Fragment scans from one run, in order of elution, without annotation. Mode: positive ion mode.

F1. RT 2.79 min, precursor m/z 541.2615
strong (>30%): 541.2606
medium (5-30%): 539.2669
weak (<5%): 151.1027 192.0377 218.1450 246.9847 256.0486 279.0081 283.1312 323.1379 335.1962 350.2158 404.0110 449.7297 449.9910 457.0665 497.2298 539.1681

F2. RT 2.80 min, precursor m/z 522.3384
strong (>30%): 89.0592 133.0855 503.3063 520.3325
medium (5-30%): 177.1121 221.1394 504.3099 505.3104
weak (<5%): 87.0439 265.1636 459.2789 522.3364

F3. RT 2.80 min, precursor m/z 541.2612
strong (>30%): 539.2677 541.2615
medium (5-30%): 481.2599

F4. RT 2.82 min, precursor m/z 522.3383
strong (>30%): 89.0594 133.0857 503.3066 520.3324
medium (5-30%): 177.1119 221.1376 504.3076
weak (<5%): 87.0430 265.1623 505.3120 522.3430

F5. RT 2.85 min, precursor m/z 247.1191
strong (>30%): 159.0919 187.0876
medium (5-30%): 118.0648 160.0927 204.1115 230.0899 231.0958 247.1165
weak (<5%): 119.0696 132.0575 132.0855 144.0362 174.1055 188.0971 237.1029

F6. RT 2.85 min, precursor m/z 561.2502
strong (>30%): 133.0874 561.2470
medium (5-30%): 84.0784 89.0601 114.0604 131.0732 162.0891 189.1086 260.9694 267.9449 268.0919 278.1920 303.0888 325.0873 358.9927 369.9331 501.9127 547.3331

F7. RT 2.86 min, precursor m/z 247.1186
strong (>30%): 159.0927 187.0861 230.0905
medium (5-30%): 160.0981 204.1155 231.0917
weak (<5%): 124.0870 132.0785 188.0779

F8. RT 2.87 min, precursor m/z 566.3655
strong (>30%): 89.0593 133.0856 547.3329 564.3585
medium (5-30%): 177.1117 548.3356 566.3658
weak (<5%): 87.0428 221.1394 549.3354

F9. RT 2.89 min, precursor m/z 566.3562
strong (>30%): 547.3327 564.3591
medium (5-30%): 89.0594 133.0853 177.1120 548.3353 566.3642
weak (<5%): 221.1381 549.3372

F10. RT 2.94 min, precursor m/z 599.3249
strong (>30%): 597.2725 599.3183
medium (5-30%): 168.9802 207.0412 221.9346 279.9435 280.0566 333.0040 353.7696 379.4095 382.9164 413.1434 482.2343 486.6557 488.7289 497.2909 500.6715 522.1594

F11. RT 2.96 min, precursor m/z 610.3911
strong (>30%): 133.0857 591.3586 608.3847
medium (5-30%): 89.0593 177.1111 592.3611 610.3939
weak (<5%): 134.0889 221.1384 593.3622

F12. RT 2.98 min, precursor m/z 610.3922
strong (>30%): 89.0594 133.0857 591.3582 608.3857
medium (5-30%): 177.1110 592.3594 610.3914
weak (<5%): 87.0436 134.0878 593.3680

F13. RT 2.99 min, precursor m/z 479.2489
strong (>30%): 479.2466
medium (5-30%): 89.0597 134.0552 149.0949 177.1097 178.1177 195.1139 221.1363 257.1102 289.0192 293.1041
weak (<5%): 76.0402 122.0605 232.1083 307.0804 321.1386 338.1051 476.2958

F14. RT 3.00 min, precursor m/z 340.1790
strong (>30%): 340.1789
weak (<5%): 89.0611 91.0631 117.0746 144.0764 165.0852 171.0838 177.0872 177.1078 189.1057 191.1004 207.0581 223.0669 231.1154 329.6870 337.1720 338.1679 338.2780

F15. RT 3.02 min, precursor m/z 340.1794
strong (>30%): 340.1782
weak (<5%): 89.0602 129.0496 166.0898 167.0914 207.0799 210.1222 220.0503 237.0599 277.1068 307.6821 326.1463 329.6948 330.6999 331.2192 338.1215 338.1743 338.6750

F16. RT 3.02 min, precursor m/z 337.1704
strong (>30%): 337.1695
medium (5-30%): 89.0585 133.0873 144.0780 166.0900 177.1122 188.1044 207.0514 210.1133 251.0823 315.1570 315.6613
weak (<5%): 161.0642 163.0272 189.0460 232.1296 233.0687 240.1104

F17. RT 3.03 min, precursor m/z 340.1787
strong (>30%): 340.1780
weak (<5%): 89.0606 90.0615 129.0490 133.0824 141.0712 166.0921 177.1127 197.0889 203.1766 206.1008 207.0522 311.1127 321.1184 329.6874 330.1877 331.0289 338.1660

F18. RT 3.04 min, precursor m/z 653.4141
strong (>30%): 89.0590 133.0855 635.3837 653.4157
medium (5-30%): 87.0416 90.0640 134.0883 177.1109 221.1390 636.3880 637.3919
weak (<5%): 175.0964 178.1156 265.1621 591.3628 650.3678

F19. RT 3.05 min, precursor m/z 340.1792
strong (>30%): 340.1779
weak (<5%): 89.0583 133.0880 134.0921 144.0855 149.0203 155.9662 166.0914 176.0723 184.0679 188.1002 215.0400 233.1267 261.1147 307.1488 317.6624 329.6886 338.1721

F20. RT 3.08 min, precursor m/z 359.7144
strong (>30%): 89.0589 133.0852 144.0777 166.0913 177.1098 188.1022 351.2004
medium (5-30%): 90.0633 111.0748 200.1296 207.0553 221.1415 232.1313 251.0802 262.1350 307.1752 337.1690 337.6665

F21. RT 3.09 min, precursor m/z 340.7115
strong (>30%): 89.0589 133.0851 177.1133
medium (5-30%): 80.0539 102.0676 124.0801 146.0943 155.0985 199.1237 221.1405
weak (<5%): 87.0438 111.0736 131.0697 283.1756 339.1297

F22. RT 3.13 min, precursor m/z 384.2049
strong (>30%): 384.2054
medium (5-30%): 89.0581 133.0843 166.0875
weak (<5%): 144.0772 177.1120 188.1171 193.9699 210.1136 221.1394 232.1269 251.0776 253.1648 254.1379 283.1713 373.7166 381.6958 382.1955

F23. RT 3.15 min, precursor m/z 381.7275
strong (>30%): 89.0594 133.0853 166.0918 188.1059 254.1416 373.2133
medium (5-30%): 144.0788 177.1099 210.1196 232.1316 233.0680 240.1104 251.0807 318.7000 329.6921 359.1801 362.2200 373.7223

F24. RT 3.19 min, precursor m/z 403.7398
strong (>30%): 89.0596 133.0854 144.0773 166.0902 177.1116 188.1047 395.2264
medium (5-30%): 131.0699 175.0947 189.0412 210.1193 221.1401 222.1417 232.1296 347.1754 373.2174 384.2346 384.7387

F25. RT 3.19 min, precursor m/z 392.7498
strong (>30%): 89.0592 133.0852 177.1106 199.1279
medium (5-30%): 102.0672 117.0880 144.0737 155.0995 166.0897 195.1224 210.1147 221.1382 232.1317 243.1523 265.1658 384.2397 391.1217 391.1948

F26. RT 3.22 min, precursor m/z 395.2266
strong (>30%): 89.0596 133.0848 144.0777 177.1120
medium (5-30%): 87.0421 134.0882 155.0909 166.0924 168.1065 188.0762 188.1037 221.1373 232.1282 265.1664 340.9651 384.2296 393.2071 395.2229

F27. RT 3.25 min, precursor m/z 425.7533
strong (>30%): 89.0603 133.0851 166.0907 177.1124 188.1016 232.1335 406.2466 417.2413
medium (5-30%): 90.0623 144.0778 175.0968 210.1188 221.1370 243.1392 276.1565 277.0981 417.7457 418.2520

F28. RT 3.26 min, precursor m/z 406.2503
strong (>30%): 89.0592 133.0853 177.1117
medium (5-30%): 80.0549 90.0628 102.0667 124.0818 146.0927 155.0983 164.1032 199.1246 221.1409 243.1539 265.1626 406.2541
weak (<5%): 107.0703 111.0720 168.1072

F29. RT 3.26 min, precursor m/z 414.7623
strong (>30%): 89.0594 133.0855 144.0785 166.0891 177.1123 221.1360 243.1511
medium (5-30%): 102.0683 129.9395 134.0915 155.0991 166.0686 185.1090 188.1062 197.1030 199.1256 254.1405 265.1540

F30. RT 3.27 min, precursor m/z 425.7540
strong (>30%): 89.0589 133.0850 144.0766 166.0904 177.1115 210.1170 232.1330 417.2413
medium (5-30%): 90.0632 188.0975 199.1241 221.1399 239.1131 403.2092 406.2475 406.7672 415.2525 424.2166

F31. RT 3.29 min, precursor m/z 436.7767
strong (>30%): 89.0586 133.0857 155.0982 166.0891 177.1123 188.1033 221.1355 435.2185
medium (5-30%): 120.0793 124.0819 144.0769 178.1151 199.1009 199.1251 210.1204 232.1280 243.1487 428.7615

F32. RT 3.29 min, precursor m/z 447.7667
strong (>30%): 89.0588 133.0856 177.1118 188.1023 221.1373 232.1294 439.2576 439.7632
medium (5-30%): 144.0775 155.1048 207.0504 210.1160 254.1419 272.0151 276.1601 406.2484 417.2414 440.2601

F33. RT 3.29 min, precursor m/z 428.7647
strong (>30%): 89.0588 133.0851 177.1114
medium (5-30%): 80.0548 102.0694 115.8512 124.0800 151.0424 155.1000 199.0969 199.1224 221.1345 243.1507 265.1639 283.1728 327.2010 417.7397
weak (<5%): 90.0624

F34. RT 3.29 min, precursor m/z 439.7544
strong (>30%): 89.0600 133.0857 144.0766 166.0895 177.1107
medium (5-30%): 87.0427 90.0638 146.0952 178.1167 188.1057 199.1280 210.1165 221.1404 325.1796 416.2881 428.7497 437.2360 437.3138

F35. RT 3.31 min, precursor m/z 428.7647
strong (>30%): 89.0595 133.0855 146.0936 155.0989 177.1121
medium (5-30%): 87.0459 102.0666 124.0818 131.0699 134.0892 168.0976 178.1118 187.1510 199.1298 219.1238 221.1372 243.1466 265.1581

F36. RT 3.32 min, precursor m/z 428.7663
strong (>30%): 89.0596 133.0836 155.0977 177.1135
medium (5-30%): 102.0678 103.0372 113.0567 146.0972 176.1045 193.0411 199.1248 221.0837 221.1387 278.1319 351.0608 387.1159 390.0851 399.1947

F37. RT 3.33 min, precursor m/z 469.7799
strong (>30%): 89.0607 133.0856 166.0896 177.1104 188.1014 461.2677 461.7717
medium (5-30%): 127.0351 131.0706 144.0764 161.1287 210.1163 231.9262 232.1332 254.1473 298.6776 464.1699 466.7701

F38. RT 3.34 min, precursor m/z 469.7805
strong (>30%): 89.0575 133.0851 177.1134 188.1033 210.1167 232.1299 254.1407 450.2758 458.7912 461.2695 461.7708
medium (5-30%): 90.0604 144.0753 166.0943 221.1424 450.7726 459.2945 462.2766

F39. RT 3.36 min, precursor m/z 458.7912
strong (>30%): 89.0592 133.0842 177.1131
medium (5-30%): 102.0679 109.0466 124.0805 144.0767 155.0984 175.0945 199.1239 206.1114 221.1369 243.1546 244.1561 349.2231 450.7764 457.2346 457.2751

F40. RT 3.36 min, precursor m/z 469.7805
strong (>30%): 89.0590 133.0838 166.0888 175.0955 177.1132 188.1028 461.2668 461.7619
medium (5-30%): 80.0554 87.0452 210.1174 232.1357 254.1445 262.1252 316.0508 422.9940 450.2751 458.7955

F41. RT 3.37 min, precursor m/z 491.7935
strong (>30%): 89.0595 133.0837 177.1142 210.1174 232.1291 483.2799 483.7809
medium (5-30%): 144.0766 155.0949 178.1178 188.1037 221.1323 254.1387 274.1841 402.0771 472.2945 472.7946 481.3193

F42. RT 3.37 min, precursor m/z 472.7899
strong (>30%): 89.0590 133.0868 177.1117 221.1387
medium (5-30%): 79.9891 80.0549 87.0458 90.0604 102.0683 134.0903 144.0769 146.0895 155.0989 166.0861 199.1235 223.0674 265.1594 469.7529

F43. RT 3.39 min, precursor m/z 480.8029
strong (>30%): 89.0591 133.0849 166.0919 221.1403
medium (5-30%): 124.0812 155.1043 177.1118 188.0301 188.1022 199.1238 210.1155 232.1296 243.1080 259.1250 458.7785 472.2892 472.7950 479.2528

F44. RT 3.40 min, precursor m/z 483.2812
strong (>30%): 89.0591 133.0856 166.0894 177.1102
medium (5-30%): 131.0658 155.1043 188.0968 199.1250 210.1094 221.1382 222.1422 243.1575 260.1670 265.1663 309.1881 349.1393 455.2216 472.7934

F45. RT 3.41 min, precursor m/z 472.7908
strong (>30%): 89.0571 133.0849 177.1108
medium (5-30%): 91.0750 130.0513 146.0922 155.0995 158.9218 166.0786 168.1110 188.1031 193.0457 221.1424 234.9901 243.1472 309.1917 327.2120 467.9519

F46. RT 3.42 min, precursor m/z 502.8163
strong (>30%): 89.0586 133.0849 177.1130
medium (5-30%): 80.0538 87.0424 89.0310 91.0623 119.0520 144.0767 166.0886 188.1072 199.1296 221.1362 243.1512 265.1677 276.1586 333.1686 501.2615

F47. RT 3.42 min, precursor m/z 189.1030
strong (>30%): 189.1019
medium (5-30%): 121.0765 135.9744 161.1041 165.1144
weak (<5%): 145.0710 162.1046

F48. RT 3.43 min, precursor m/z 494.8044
strong (>30%): 89.0595 133.0845 177.1124
medium (5-30%): 80.0544 90.0627 107.0682 117.0879 124.0812 134.0909 146.0889 155.1045 166.0919 178.1123 199.1276 221.1382 222.1169 285.9331 309.1968

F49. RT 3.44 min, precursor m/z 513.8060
strong (>30%): 89.0584 133.0836 505.2929 513.8091
medium (5-30%): 102.0681 166.0920 177.1089 188.1066 199.1279 210.1178 221.1365 232.1340 254.1468 265.1658 494.3053 502.8138 503.3227 505.8009

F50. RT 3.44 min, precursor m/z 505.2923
strong (>30%): 89.0590 133.0849 166.0902 177.1115 188.1022
medium (5-30%): 80.0541 90.0635 131.0696 133.0538 155.0983 178.1157 210.1257 295.1552 302.0899 398.1518 438.3160 502.8217 505.2984

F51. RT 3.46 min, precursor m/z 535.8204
strong (>30%): 89.0584 133.0863 144.0772 177.1116 232.1265 524.8279 527.2998 527.8107 535.8210
medium (5-30%): 124.0795 178.1183 188.1039 193.0469 254.1449 266.1768 276.1560 298.1748 525.3445

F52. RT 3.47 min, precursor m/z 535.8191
strong (>30%): 89.0600 133.0855 177.1130 188.0997 524.8174 527.3047 535.8187
medium (5-30%): 164.1121 166.0887 177.0913 186.1359 193.0474 283.1748 383.7482 525.8204 527.7676 527.8031 529.8279

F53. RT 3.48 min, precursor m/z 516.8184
strong (>30%): 89.0573 133.0864 164.1003 177.1106
medium (5-30%): 87.0422 131.0698 155.0993 166.0945 195.1159 199.1238 201.0032 221.1385 243.1420 265.1645 408.1381 441.2890 451.4116 515.1208

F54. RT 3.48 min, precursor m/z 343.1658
strong (>30%): 343.1669
medium (5-30%): 200.1094 204.9400 218.8221 218.9720 257.0041 307.1698 315.1634
weak (<5%): 83.0499 97.9667 163.0744 226.0633 231.0860 285.1709 285.2468 297.1514 303.0630 325.1975

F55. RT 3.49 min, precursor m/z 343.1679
strong (>30%): 343.1671
medium (5-30%): 105.0476 143.0656 167.0562 201.0016 210.0410 217.9339 224.0566 229.0781 256.0807 257.0891 269.0722 281.0649 285.0833 303.1706 309.2623 325.0798 335.1375

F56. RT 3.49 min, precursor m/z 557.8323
strong (>30%): 89.0595 133.0852 177.1101 549.3186 549.8165 550.3195 557.8270
medium (5-30%): 87.0422 144.0718 221.1360 243.1512 276.1552 320.1788 327.0210 379.0538 459.2404 546.8386 547.3433

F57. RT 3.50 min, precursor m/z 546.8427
strong (>30%): 89.0595 133.0858 177.1121 188.1037 221.1394 545.2923
medium (5-30%): 144.0765 146.0929 166.0916 199.1141 210.1211 232.1317 243.1621 252.1685 265.1664 274.1790 347.7251 546.8461

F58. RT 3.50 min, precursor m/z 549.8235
strong (>30%): 89.0592 131.0698 133.0873 144.0738 166.0893 177.1121
medium (5-30%): 175.0940 188.1011 199.1268 232.1269 243.1458 276.1524 371.2074 483.2864 502.8274 516.3195 546.7905 549.8215

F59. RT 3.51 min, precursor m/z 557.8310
strong (>30%): 89.0594 133.0853 177.1117 546.8403 549.3163 549.8199 557.8275
medium (5-30%): 144.0786 166.0887 188.1003 210.1138 221.1354 232.1302 276.1603 538.3308 547.3344 550.3367 555.8483

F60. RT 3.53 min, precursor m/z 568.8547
strong (>30%): 89.0584 133.0854 177.1115 567.3024
medium (5-30%): 80.0527 87.0453 122.1039 124.0810 144.0778 188.1016 199.1246 221.1377 222.1384 277.0946 316.1672 343.9818 481.2728 560.8287

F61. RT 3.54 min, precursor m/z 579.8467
strong (>30%): 89.0571 133.0849 177.1094 210.1162 221.1417 568.8615 571.3303 571.8323 572.3379 579.8439
medium (5-30%): 117.0930 188.1036 199.1257 254.1434 560.3531 560.8508 569.8541 577.3621

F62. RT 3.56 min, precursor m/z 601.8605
strong (>30%): 89.0599 133.0843 177.1119 254.1404 590.8633 593.3440 593.8452 599.8805 601.8588
medium (5-30%): 131.0747 188.1114 221.1342 309.1855 320.1772 571.3227 591.3716 594.3469 599.3732

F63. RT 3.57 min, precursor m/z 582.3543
strong (>30%): 89.0599 133.0852 155.0996 177.1112 199.1262 221.1355
medium (5-30%): 87.0450 102.0697 124.0824 131.0697 178.1102 243.1521 263.1477 265.1686 538.3211 571.3335 579.8407 580.3500

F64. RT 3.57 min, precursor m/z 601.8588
strong (>30%): 89.0582 133.0853 166.0877 177.1146 221.1397 593.3471 594.3386 601.8578
medium (5-30%): 134.0850 219.1226 239.1481 289.2036 349.1805 590.8553 591.3582 593.8506 599.3761 599.8904

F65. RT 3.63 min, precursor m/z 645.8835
strong (>30%): 89.0592 637.3708 645.8840
medium (5-30%): 133.0873 177.1118 221.1414 265.1721 298.1673 317.7060 393.1790 626.3864 634.9009 635.3925 635.9039 637.8685 643.4097 643.9111 644.0118

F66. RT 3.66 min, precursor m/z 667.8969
strong (>30%): 89.0593 133.0848 622.0265 667.8945
medium (5-30%): 80.0537 130.0727 177.1120 278.1635 385.9459 401.1453 451.4666 656.9192 657.9090 659.4214 659.8888 660.3895 660.8847 665.4193

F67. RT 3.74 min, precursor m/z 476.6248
strong (>30%): 89.0607 102.0694 124.0789 131.0678 133.0851 166.0900 168.1084 177.1147 232.1211
medium (5-30%): 103.0367 115.9591 144.1050 175.0839 198.1445 199.1219 243.1507 265.2885 416.9898

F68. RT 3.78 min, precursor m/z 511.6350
strong (>30%): 89.0582 133.0845 215.1268 497.2973
medium (5-30%): 97.1021 113.0607 144.0751 147.0353 155.0974 166.0910 177.1100 210.1142 221.1365 287.1559 303.1855 479.2821 498.2918 506.9272

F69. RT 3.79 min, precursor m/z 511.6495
strong (>30%): 89.0596 199.1307 215.1268
medium (5-30%): 133.0840 177.1142 217.1067 233.1278 243.1513 254.1506 259.1482 265.1669 350.1336 406.1664 477.2074 479.1412 479.2842 497.3019 505.9106

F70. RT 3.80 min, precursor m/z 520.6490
strong (>30%): 89.0594 133.0831 177.1134
medium (5-30%): 80.0535 87.0427 102.0684 119.0875 124.0823 146.0974 166.0893 188.1031 199.1209 210.1245 221.1176 221.1417 265.1690 276.1610 405.2156

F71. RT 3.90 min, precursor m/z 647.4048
strong (>30%): 215.1276
medium (5-30%): 133.0831 216.1324 259.1557 303.1753 479.2871 611.3654 629.3816 630.3949 644.0110 644.0391 647.3986
weak (<5%): 89.0618 101.0344 173.1118 347.2047 523.3180 645.0171

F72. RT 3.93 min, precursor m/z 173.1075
strong (>30%): 173.1053
medium (5-30%): 132.9272 150.0137
weak (<5%): 89.9383 113.0924 113.9424 140.9498 149.9424 159.0915 160.9470 170.0817

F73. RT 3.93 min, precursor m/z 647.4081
strong (>30%): 133.0880 197.1162 215.1290 254.1425 647.4069
medium (5-30%): 89.0591 145.0833 215.0742 360.0693 382.1128 391.1814 417.2270 442.9224 507.2735 626.0389 629.3527 644.0093 645.0103

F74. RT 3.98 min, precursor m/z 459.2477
strong (>30%): 84.0814 122.0769 133.0848 140.0400 152.0855 161.1336 177.0587 177.1139 191.0943 195.0187 213.1660 295.1776 321.1483 413.2441 429.1721 441.2389 445.2841 454.1357

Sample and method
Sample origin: Homo sapiens
Acquired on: maXis
Study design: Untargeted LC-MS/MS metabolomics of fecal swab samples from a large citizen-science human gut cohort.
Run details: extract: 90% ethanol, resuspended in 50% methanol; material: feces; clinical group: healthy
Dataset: AmericanGut3K dataset
Keywords: Fecal
